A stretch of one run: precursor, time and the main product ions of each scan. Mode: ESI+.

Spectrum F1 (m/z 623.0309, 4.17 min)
strong (>30%): 623.0308 540.0042 477.9892 558.0156 393.9702 475.9918
medium (5-30%): 455.9837 415.9718 413.9736 289.9425 331.9518 351.9596 541.0079 373.9622 391.9722 268.9888 349.9640 311.9487

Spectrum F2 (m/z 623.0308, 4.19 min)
strong (>30%): 623.0286 540.0031 477.9878 475.9925 413.9748
medium (5-30%): 558.0129 393.9695 455.9866 289.9411 395.9619 331.9549 351.9578 457.9782 415.9741 290.9276 125.9911 411.9794 353.9570

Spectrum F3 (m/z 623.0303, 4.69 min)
strong (>30%): 623.0318 540.0060 477.9882 413.9744 393.9701 558.0174 475.9910 455.9855
medium (5-30%): 331.9530 269.9380 415.9727 351.9625 289.9436 416.9629 391.9698 353.9597 287.9479 290.9251

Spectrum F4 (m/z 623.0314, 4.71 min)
strong (>30%): 623.0310 540.0048 477.9901 455.9870 393.9694 475.9921
medium (5-30%): 558.0157 413.9746 331.9528 415.9722 541.0091 395.9651 125.9914 289.9450 329.9539 351.9576 478.9799 290.9250

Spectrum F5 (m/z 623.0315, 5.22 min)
strong (>30%): 623.0301 540.0041 475.9955 477.9891 558.0168 393.9687 455.9863
medium (5-30%): 351.9608 415.9735 413.9748 289.9416 541.0057 331.9545 267.9389 290.9286 311.9480 478.9877 274.9331

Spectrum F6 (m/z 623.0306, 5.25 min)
strong (>30%): 623.0302 540.0045 455.9843 477.9882 558.0145 393.9696 475.9919
medium (5-30%): 331.9526 351.9577 289.9456 541.0132 415.9716 352.9406 269.9340 311.9497 290.9262 333.9475 287.9500

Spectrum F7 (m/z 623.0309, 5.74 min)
strong (>30%): 540.0048 623.0287 558.0128 477.9889 393.9694
medium (5-30%): 455.9855 413.9764 415.9708 475.9943 331.9512 351.9582 291.9367 245.9368 125.9929 269.9358 289.9428 352.9437 457.9787

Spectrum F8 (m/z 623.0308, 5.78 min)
strong (>30%): 540.0049 623.0315 393.9717 475.9919 455.9853 477.9884
medium (5-30%): 351.9588 289.9411 413.9760 558.0183 125.9931 331.9527 287.9479 415.9766 541.0057 329.9547 457.9826 373.9661

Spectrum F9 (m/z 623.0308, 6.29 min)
strong (>30%): 623.0310 540.0050 475.9892 393.9696 331.9532 477.9885 413.9777 455.9866
medium (5-30%): 558.0137 269.9367 373.9642 329.9626 415.9716 541.0054 394.9794 291.9383 290.9277 351.9614

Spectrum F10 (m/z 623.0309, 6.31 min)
strong (>30%): 540.0046 623.0315 477.9863 558.0189 455.9821 393.9670 475.9919
medium (5-30%): 413.9792 331.9543 457.9822 267.9400 415.9705 125.9917 287.9454 332.9621 329.9592 290.9307 371.9700

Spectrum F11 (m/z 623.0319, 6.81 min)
strong (>30%): 623.0311 540.0053 393.9682 477.9868 455.9874 558.0176
medium (5-30%): 475.9915 413.9797 415.9731 331.9523 289.9425 352.9459 291.9375 351.9575 269.9346 267.9418 333.9460 288.9331

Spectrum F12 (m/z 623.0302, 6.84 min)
strong (>30%): 623.0300 540.0058 475.9960 393.9706 477.9906 558.0167 413.9779
medium (5-30%): 331.9524 351.9576 455.9883 290.9304 371.9676 289.9446 415.9726 416.9502 541.0065 287.9470 373.9634

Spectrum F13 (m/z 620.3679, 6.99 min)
strong (>30%): 540.0046 477.9859 558.0133 475.9950 455.9868 413.9734 331.9553 415.9748 393.9701 289.9427
medium (5-30%): 269.9384 274.9322 311.9430 352.9391 620.3681 287.9496 267.9435 248.9784

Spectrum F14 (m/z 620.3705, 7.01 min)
strong (>30%): 540.0054 393.9697 413.9755 477.9919 290.9287 558.0176 455.9853 475.9925
medium (5-30%): 353.9517 415.9730 349.9657 331.9545 351.9613 246.9194 373.9633 267.9413 478.9649 457.9781

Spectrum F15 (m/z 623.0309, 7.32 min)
strong (>30%): 540.0079 623.0309 477.9883 455.9891 475.9914 558.0175 393.9692
medium (5-30%): 413.9728 351.9592 289.9439 331.9535 290.0068 373.9654 352.9478 457.9793 478.9960 329.9588 414.9730

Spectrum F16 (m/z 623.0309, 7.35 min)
strong (>30%): 623.0309 540.0043 477.9880 393.9693 413.9771 558.0184 455.9889 415.9731 331.9536 475.9932
medium (5-30%): 457.9796 289.9447 371.9683 292.9250 291.9374 269.9354 309.9541 311.9440

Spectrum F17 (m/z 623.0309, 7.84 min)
strong (>30%): 623.0310 540.0035 558.0148 477.9862 393.9714 475.9906 331.9539
medium (5-30%): 413.9759 269.9357 289.9436 455.9886 415.9717 351.9582 290.9289 290.0058 287.9476 541.0134 353.9501

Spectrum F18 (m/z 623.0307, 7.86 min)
strong (>30%): 623.0293 540.0060 477.9882 558.0134 393.9693 475.9966
medium (5-30%): 455.9885 331.9537 413.9734 415.9725 353.9530 290.9246 373.9599 269.9382 125.9920 245.9330 352.9410 289.9418

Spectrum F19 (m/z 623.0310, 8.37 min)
strong (>30%): 540.0048 623.0338 477.9908 413.9782 415.9703 475.9925 393.9708
medium (5-30%): 289.9432 455.9854 558.0156 287.9471 291.9405 329.9579 269.9382 331.9556 395.9587 373.9628 371.9646

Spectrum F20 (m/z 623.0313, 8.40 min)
strong (>30%): 623.0284 540.0040 393.9727 477.9871 455.9884 413.9749 475.9898 331.9564
medium (5-30%): 558.0118 415.9709 351.9597 373.9616 457.9845 287.9479 329.9574 269.9375 541.0065 456.9844

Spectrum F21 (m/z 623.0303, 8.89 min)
strong (>30%): 540.0067 623.0308 415.9693 393.9714 475.9924 477.9895 558.0168
medium (5-30%): 455.9868 331.9539 413.9790 333.9488 269.9369 351.9587 457.9799 329.9513 391.9728 274.9315 395.9662

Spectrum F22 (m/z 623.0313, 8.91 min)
strong (>30%): 623.0289 540.0041 393.9686 477.9886 475.9919 415.9706
medium (5-30%): 413.9784 558.0151 373.9656 351.9605 455.9870 289.9428 290.9283 331.9529 287.9501 349.9628 353.9572 291.9412

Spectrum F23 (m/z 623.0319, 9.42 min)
strong (>30%): 623.0314 540.0043 393.9741 455.9866
medium (5-30%): 331.9531 558.0127 477.9893 475.9919 415.9729 227.9196 495.9955 291.9431 413.9764 349.9649 287.9496 311.9495 371.9656 290.9282

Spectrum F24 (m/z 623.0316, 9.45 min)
strong (>30%): 623.0294 540.0052 477.9852 413.9763 393.9657 558.0160 455.9852
medium (5-30%): 289.9421 475.9938 391.9750 212.9164 353.9516 287.9472 415.9735 229.9451 248.9807 291.9382 349.9674

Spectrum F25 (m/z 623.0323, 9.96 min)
strong (>30%): 623.0319 540.0057 477.9913 393.9688 413.9757 558.0190 331.9546 455.9902 475.9917
medium (5-30%): 415.9750 289.9416 351.9542 309.9514 391.9751 269.9343 329.9561 254.9235 291.9353

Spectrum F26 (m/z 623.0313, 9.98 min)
strong (>30%): 540.0082 623.0304 558.0146 477.9856 393.9701 413.9755 455.9895
medium (5-30%): 475.9941 290.9289 331.9486 248.9785 289.9456 493.9963 311.9454 269.9396 415.9771 353.9563 371.9686

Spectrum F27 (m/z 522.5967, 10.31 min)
strong (>30%): 522.5959
medium (5-30%): 270.3161

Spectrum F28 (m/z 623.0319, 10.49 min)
strong (>30%): 623.0323 540.0062 393.9715 477.9858 455.9888 475.9911
medium (5-30%): 413.9745 351.9640 415.9722 558.0159 289.9416 245.9384 291.9397 269.9388 287.9533 274.9286 186.9614 353.9554

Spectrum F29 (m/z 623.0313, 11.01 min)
strong (>30%): 623.0302 540.0065 558.0156 393.9686 477.9903 455.9830
medium (5-30%): 475.9938 125.9914 351.9560 247.9321 287.9462 291.9316 269.9337 413.9816 331.9523 373.9563 333.9525 289.9417

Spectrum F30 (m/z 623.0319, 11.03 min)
strong (>30%): 623.0326 540.0047 477.9873 558.0236 331.9531 413.9754
medium (5-30%): 291.9421 351.9587 393.9713 329.9572 353.9588 475.9995 269.9364 415.9731 540.9998 250.9110 478.9818 292.9242

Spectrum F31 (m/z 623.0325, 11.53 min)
strong (>30%): 623.0317 540.0075 558.0154 455.9859
medium (5-30%): 289.9366 415.9703 393.9704 413.9720 329.9582 475.9923 331.9508 373.9608 291.9394 477.9903 411.9901 254.9233 152.9981 247.9290

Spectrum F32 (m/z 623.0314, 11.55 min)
strong (>30%): 623.0311 540.0055 393.9709 413.9745 475.9945 477.9903
medium (5-30%): 455.9818 415.9716 247.9322 558.0057 289.9458 331.9515 190.9030 288.9235 333.9489 287.9473 394.9778 245.9367

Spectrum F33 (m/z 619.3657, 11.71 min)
strong (>30%): 540.0044 393.9669 558.0184 619.3635 455.9926 475.9938 333.9605
medium (5-30%): 477.9868 413.9803 309.9507 391.9711 573.3640 331.9540 292.9251 287.9531 538.0166 415.9716 291.9348

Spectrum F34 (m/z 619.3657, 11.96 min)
strong (>30%): 540.0080 619.3662 415.9729 455.9930 125.9917 477.9863 558.0170 395.9602 416.9582 393.9692 413.9810 331.9546
medium (5-30%): 351.9578 287.9485 329.9540 475.9907

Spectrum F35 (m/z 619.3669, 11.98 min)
strong (>30%): 540.0047 619.3688 393.9705 477.9894 455.9909 413.9870 558.0129 289.9463 270.0038
medium (5-30%): 331.9501 415.9684 395.9634 541.0137 290.9249 245.9338 373.9669

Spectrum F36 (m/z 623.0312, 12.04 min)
strong (>30%): 540.0016 623.0324 477.9901 413.9772 475.9904 329.9551 353.9526 558.0159 620.3708 289.9416 393.9729
medium (5-30%): 121.0159 621.4885 621.3850 411.9845 351.9591 415.9701 290.9289

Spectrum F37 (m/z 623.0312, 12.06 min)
strong (>30%): 623.0321 540.0029 477.9897 475.9939 393.9654 413.9723 415.9775 558.0198 351.9583 494.0025 285.9502
medium (5-30%): 331.9515 274.9345 329.9570 291.9340 289.9408 541.0109 349.9634

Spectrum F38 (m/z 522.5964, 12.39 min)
strong (>30%): 522.5972
medium (5-30%): 270.3132

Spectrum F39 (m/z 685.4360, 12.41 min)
strong (>30%): 685.4348
weak (<5%): 683.4405

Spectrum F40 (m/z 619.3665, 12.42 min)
strong (>30%): 540.0010 619.3721 477.9914 393.9731 558.0176 395.9660 455.9823 475.9907 415.9684 226.9500

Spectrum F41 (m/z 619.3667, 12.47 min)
strong (>30%): 540.0159 477.9936 619.3693 558.0200 289.9408 413.9862 415.9775 616.5842 212.9224 349.9624 351.9616 290.9310

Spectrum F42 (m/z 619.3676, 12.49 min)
strong (>30%): 540.0063 619.3627 477.9914 248.9780 455.9868 558.0126 475.9916 351.9642
medium (5-30%): 269.9342

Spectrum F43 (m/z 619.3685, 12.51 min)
strong (>30%): 619.3668 477.9926 475.9915 540.0002 558.0211 393.9764 457.9915 573.3627 333.9530 455.9975

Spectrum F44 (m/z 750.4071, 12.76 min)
strong (>30%): 709.3812 711.3777 710.3811
medium (5-30%): 712.3781
weak (<5%): 713.3975 655.3343 693.3474 653.3229 694.3479

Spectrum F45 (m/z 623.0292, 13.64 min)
strong (>30%): 623.0284 540.0070 477.9924 413.9712 393.9685
medium (5-30%): 455.9810 289.9392 476.0038 332.9344 541.0086 331.9577 182.9674 354.9464 125.9924 309.9564 250.9168 329.9587 291.9371

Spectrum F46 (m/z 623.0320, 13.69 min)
strong (>30%): 623.0305 540.0030
medium (5-30%): 475.9953 477.9856 455.9840 413.9781 558.0169 331.9549 393.9731 289.9434 269.9374 351.9622 125.9884 371.9692 415.9697 310.9971 329.9557 290.9271

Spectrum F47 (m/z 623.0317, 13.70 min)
strong (>30%): 623.0309 540.0040 393.9709 558.0179 477.9865
medium (5-30%): 475.9913 331.9528 455.9851 413.9768 329.9605 411.9943 415.9730 351.9602 290.9312 349.9727 287.9464 332.9330 371.9704

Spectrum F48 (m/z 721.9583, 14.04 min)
strong (>30%): 701.9589 681.9524
medium (5-30%): 582.0213 637.9503 703.9630 617.9400 562.0001 711.9544 599.9183 661.9495 683.9492 602.0228 560.9984

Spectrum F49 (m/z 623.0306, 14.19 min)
strong (>30%): 623.0291 540.0045 477.9854 558.0145 393.9700 455.9856 475.9932
medium (5-30%): 331.9523 413.9774 415.9734 351.9604 269.9364 289.9445 329.9555 204.9767 391.9706 371.9667 352.9446

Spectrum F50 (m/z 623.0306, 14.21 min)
strong (>30%): 623.0306 540.0038 477.9867 393.9690 475.9940 558.0147
medium (5-30%): 455.9856 331.9525 415.9700 289.9426 413.9761 351.9578 457.9803 291.9386 349.9654 541.0066 333.9479 308.9399

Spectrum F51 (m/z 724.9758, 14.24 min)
strong (>30%): 724.9761 701.9585 582.0159 681.9566 703.9589
medium (5-30%): 683.9500 602.0248 702.9640 663.9418 637.9509 619.9382 711.9482 713.9445 560.9932 661.9459 413.8784 617.9427 682.9576

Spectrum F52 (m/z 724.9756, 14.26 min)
strong (>30%): 724.9751 701.9595 703.9572
medium (5-30%): 582.0120 683.9485 602.0212 702.9660 681.9552 637.9457 639.9605 540.9928 414.8618 663.9534 599.9272 661.9565 641.9325 684.9553 645.9301

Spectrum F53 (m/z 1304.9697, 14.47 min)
strong (>30%): 701.9583 703.9551
medium (5-30%): 1304.9769 702.9623 683.9466 711.9515 713.9473 705.9651 602.0294 681.9680
weak (<5%): 704.9649

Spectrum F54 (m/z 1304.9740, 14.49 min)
strong (>30%): 701.9588 703.9579
medium (5-30%): 711.9514 702.9597 683.9476 1304.9698 684.9467 713.9436 724.9760
weak (<5%): 704.9631

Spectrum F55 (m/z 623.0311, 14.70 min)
strong (>30%): 623.0322 540.0052 477.9892 558.0152 393.9700
medium (5-30%): 455.9881 475.9914 351.9576 413.9750 331.9539 541.0046 289.9405 415.9687 457.9801 287.9459 373.9632 274.9315 290.9270

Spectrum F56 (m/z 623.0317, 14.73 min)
strong (>30%): 623.0305 540.0046 393.9711 558.0154 477.9895 413.9778 331.9521
medium (5-30%): 475.9936 455.9870 351.9620 289.9461 329.9550 248.9805 415.9724 311.9460 541.0084 290.9266 353.9573

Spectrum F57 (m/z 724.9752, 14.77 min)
strong (>30%): 701.9609 724.9755 703.9581 582.0182
medium (5-30%): 602.0218 681.9542 683.9470 702.9587 540.9916 562.0173 619.9465 663.9497 560.9930 583.0148 123.9638 637.9468 713.9583 711.9579

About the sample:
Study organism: Homo sapiens
MS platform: maXis
Study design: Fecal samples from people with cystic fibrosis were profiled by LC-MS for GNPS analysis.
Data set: CF Fecal study
